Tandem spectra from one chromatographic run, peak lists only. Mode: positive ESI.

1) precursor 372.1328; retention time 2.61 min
211.0870 (100), 210.0788 (83), 372.1307 (52), 182.0844 (16), 116.0717 (13), 224.0929 (7), 212.0905 (7), 357.1068 (7), 115.0625 (6), 170.0581 (6), 370.1496 (6), 252.0922 (5), 272.0995 (5), 215.0810 (5), 184.1244 (5), 187.1085 (5), 148.0632 (5), 239.0972 (5), 175.0596 (5), 249.1047 (5), 139.0752 (4), 331.2171 (4)

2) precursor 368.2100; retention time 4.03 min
210.0791 (100), 368.2102 (62), 297.1239 (26), 182.0848 (22), 350.1970 (22), 282.1014 (21), 211.0849 (19), 236.0980 (18), 353.1858 (13), 197.0678 (13), 279.1169 (12), 212.0948 (10), 266.0411 (8), 223.0850 (8), 155.0923 (7), 295.1061 (6), 339.1732 (6), 198.0750 (6), 195.0793 (5), 166.1380 (5), 207.0796 (5), 190.0898 (5)

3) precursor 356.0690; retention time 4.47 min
207.0554 (100), 219.0222 (49), 237.0326 (31), 179.0613 (16), 253.0446 (16), 208.0592 (15), 244.0394 (14), 263.0128 (12), 225.0648 (12), 255.0426 (9), 220.0260 (8), 180.0616 (7), 281.0248 (7), 238.0348 (7), 181.0763 (5), 255.0937 (4), 256.9656 (4), 262.0587 (4), 157.0757 (3)

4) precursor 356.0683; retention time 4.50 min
207.0551 (100), 219.0224 (67), 179.0595 (23), 237.0326 (23), 255.0472 (15), 253.0443 (15), 225.0684 (13), 211.0863 (11), 208.0591 (10), 244.0433 (10), 220.0278 (8), 150.0210 (8), 210.0788 (6), 274.9775 (6), 254.0545 (5), 256.9679 (5), 297.0818 (5), 234.9946 (5), 245.0437 (5), 261.0698 (5), 181.0759 (5), 74.0593 (5)

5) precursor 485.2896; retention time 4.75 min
412.2856 (100), 337.2534 (74), 413.2836 (49), 338.2554 (21), 209.1308 (18), 319.2428 (18), 227.1413 (15), 158.0801 (15), 213.1638 (14), 430.2970 (12), 470.2891 (12), 431.3012 (11), 414.2964 (9), 320.2468 (9), 211.1487 (9), 241.1934 (8), 199.1486 (8), 161.1324 (7), 147.1140 (6), 227.1768 (6), 253.1938 (6), 293.2233 (6)

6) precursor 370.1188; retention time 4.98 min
197.0710 (100), 174.0546 (98), 209.0713 (97), 162.0549 (35), 352.1091 (24), 198.0751 (15), 370.1205 (14), 210.0747 (12), 175.0585 (5), 146.0596 (3)

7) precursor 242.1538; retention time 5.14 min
159.0678 (100), 242.1533 (64), 98.9753 (40), 184.0753 (35), 172.0754 (24), 185.0841 (23), 198.0909 (18), 160.0724 (11), 186.0912 (8), 130.0650 (8), 158.0587 (5), 168.0841 (5), 116.9865 (5), 158.9982 (5), 173.0793 (3)

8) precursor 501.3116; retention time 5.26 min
244.1694 (100), 258.1485 (79), 260.1635 (28), 259.1528 (22), 464.2840 (21), 245.1713 (14), 242.1539 (11), 211.0862 (10), 126.0220 (9), 147.1181 (8), 339.2697 (7), 261.1693 (6), 465.2904 (5), 189.1661 (5), 233.0782 (5), 262.1061 (5), 215.1813 (5), 466.2896 (4), 121.0696 (4), 210.0594 (4), 243.1571 (4), 151.0720 (4)

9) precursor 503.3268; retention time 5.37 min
244.1693 (100), 260.1642 (67), 245.1726 (18), 261.1687 (13), 242.1532 (7)

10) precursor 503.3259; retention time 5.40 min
244.1693 (100), 260.1640 (80), 245.1725 (17), 261.1671 (16), 242.1531 (7)

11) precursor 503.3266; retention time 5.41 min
244.1694 (100), 260.1642 (77), 245.1726 (19), 261.1677 (14), 242.1540 (6)

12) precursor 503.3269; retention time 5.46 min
244.1696 (100), 260.1646 (77), 245.1728 (16), 261.1682 (13), 242.1541 (3)

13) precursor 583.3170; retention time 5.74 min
270.1850 (100), 268.0959 (27), 271.1881 (24), 260.1676 (4), 314.1394 (3), 336.1206 (3)

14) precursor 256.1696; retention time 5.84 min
159.0682 (100), 186.0549 (94), 256.1696 (76), 172.0754 (60), 184.0759 (57), 175.0618 (35), 185.0832 (28), 146.0603 (20), 188.0710 (18), 186.0898 (13), 173.0830 (11), 202.0875 (8), 168.0810 (8), 200.0703 (8), 174.0546 (7), 160.0769 (6), 130.0648 (4), 201.0798 (4), 158.0615 (3), 214.0868 (3)

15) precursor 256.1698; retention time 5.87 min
159.0681 (100), 256.1696 (71), 186.0550 (53), 184.0757 (48), 185.0836 (38), 172.0754 (36), 175.0620 (20), 146.0608 (12), 186.0889 (10), 173.0821 (8), 188.0707 (8), 174.0550 (7), 168.0807 (6), 160.0770 (5), 198.0926 (4), 158.0591 (4), 202.0857 (3)

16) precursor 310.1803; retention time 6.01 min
186.0547 (100), 184.0756 (62), 158.0610 (49), 310.1803 (41), 200.0724 (13), 201.0789 (12), 185.0831 (11), 187.0568 (10), 159.0691 (9), 172.0770 (6), 198.0912 (5), 156.0779 (5), 188.0690 (4), 182.0878 (4), 250.1219 (4), 98.9754 (4), 123.0857 (4), 160.0756 (4), 211.0954 (4), 224.1059 (4), 175.0652 (3), 105.0322 (3)

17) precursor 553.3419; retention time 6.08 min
268.1688 (100), 286.1796 (79), 270.1853 (27), 269.1716 (21), 287.1831 (14), 290.1524 (5)

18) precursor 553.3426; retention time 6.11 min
286.1804 (100), 268.1698 (95), 270.1846 (25), 269.1739 (20), 287.1841 (20), 290.1537 (5), 284.1657 (4)

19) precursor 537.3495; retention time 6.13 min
270.1857 (100), 268.1700 (94), 269.1735 (21), 271.1886 (18)

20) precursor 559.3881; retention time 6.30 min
272.2005 (100), 288.1952 (90), 270.1847 (32), 273.2032 (20), 289.1984 (19), 271.1880 (7)

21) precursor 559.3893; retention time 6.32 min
272.2008 (100), 288.1954 (97), 270.1851 (37), 273.2043 (19), 289.1997 (18), 271.1888 (8)

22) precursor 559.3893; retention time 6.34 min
272.2011 (100), 288.1960 (98), 270.1854 (46), 289.1994 (21), 273.2045 (20), 271.1892 (9), 292.1676 (4)

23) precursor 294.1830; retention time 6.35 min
159.0686 (100), 172.0763 (61), 185.0839 (40), 184.0776 (34), 173.0827 (32), 294.1841 (20), 160.0773 (20), 198.0904 (17), 226.1252 (16), 186.0936 (16), 224.1071 (14), 158.0610 (14), 210.0924 (12), 212.1083 (11), 225.1149 (11), 199.0996 (9), 196.0755 (8), 197.0867 (8), 149.0205 (5), 192.0612 (5), 81.0681 (5), 183.0705 (5)

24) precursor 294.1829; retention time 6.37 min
159.0674 (100), 185.0840 (21), 294.1837 (16), 184.0746 (15), 198.0909 (13), 225.1144 (12), 172.0756 (11), 199.1001 (11), 196.0768 (10), 210.0892 (9), 183.0676 (9), 224.1102 (8), 173.0821 (8), 160.0762 (6), 67.0580 (6), 226.1242 (6), 212.1041 (4), 130.0628 (4), 158.0582 (4), 211.1008 (4), 195.1145 (3), 197.8575 (3)

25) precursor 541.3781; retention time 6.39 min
270.1852 (100), 272.2009 (97), 271.1881 (18), 273.2050 (13)

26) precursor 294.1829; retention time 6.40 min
159.0683 (100), 184.0755 (45), 198.0912 (38), 185.0847 (25), 210.0911 (16), 183.0692 (14), 172.0758 (13), 186.0912 (10), 158.0599 (6), 225.1164 (6), 160.0743 (6), 196.0753 (5), 173.0851 (5), 212.1034 (5), 199.0972 (5), 211.1010 (5), 130.0677 (5), 95.0858 (4), 266.1556 (4), 117.0716 (3), 224.1072 (3)

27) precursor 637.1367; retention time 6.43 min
536.0873 (100), 260.1651 (66), 276.9329 (46), 537.0910 (40), 333.9913 (31), 637.1379 (29), 147.0672 (27), 294.9401 (22), 175.0635 (22), 153.1287 (17), 459.1017 (15), 289.0100 (15), 157.1216 (14), 538.0894 (14), 261.1680 (12), 239.0910 (12), 139.1128 (11), 293.1272 (10), 171.1377 (10), 257.1026 (10), 492.1221 (10), 111.0408 (9)

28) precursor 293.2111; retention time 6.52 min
184.0755 (100), 185.0835 (95), 159.0682 (93), 196.0745 (17), 183.0684 (16), 172.0800 (16), 198.0912 (15), 168.0835 (13), 160.0800 (6), 197.0819 (6), 266.1544 (5), 236.1058 (5), 293.2077 (5), 153.0607 (5), 210.0927 (4), 91.0144 (4), 81.0707 (4), 165.1251 (3), 261.1540 (3), 155.0726 (3), 240.0913 (3), 79.0635 (3)

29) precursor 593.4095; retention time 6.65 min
296.2006 (100), 298.2158 (60), 297.2043 (21), 299.2197 (14), 185.0841 (4)

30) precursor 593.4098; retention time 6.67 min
298.2166 (100), 296.2010 (95), 299.2200 (19), 297.2038 (18), 185.0831 (4)

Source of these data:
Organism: Pseudomonas aeruginosa
Acquired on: impact
Time: 72 h
Setting: static 24-well plate, 37 C
Strain: PAO1
Porcine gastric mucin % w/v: 0.5
Medium: Winstanley artificial sputum medium
Dataset: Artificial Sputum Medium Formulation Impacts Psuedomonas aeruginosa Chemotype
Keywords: artificial sputum medium, ASM, Biofilm
Accession: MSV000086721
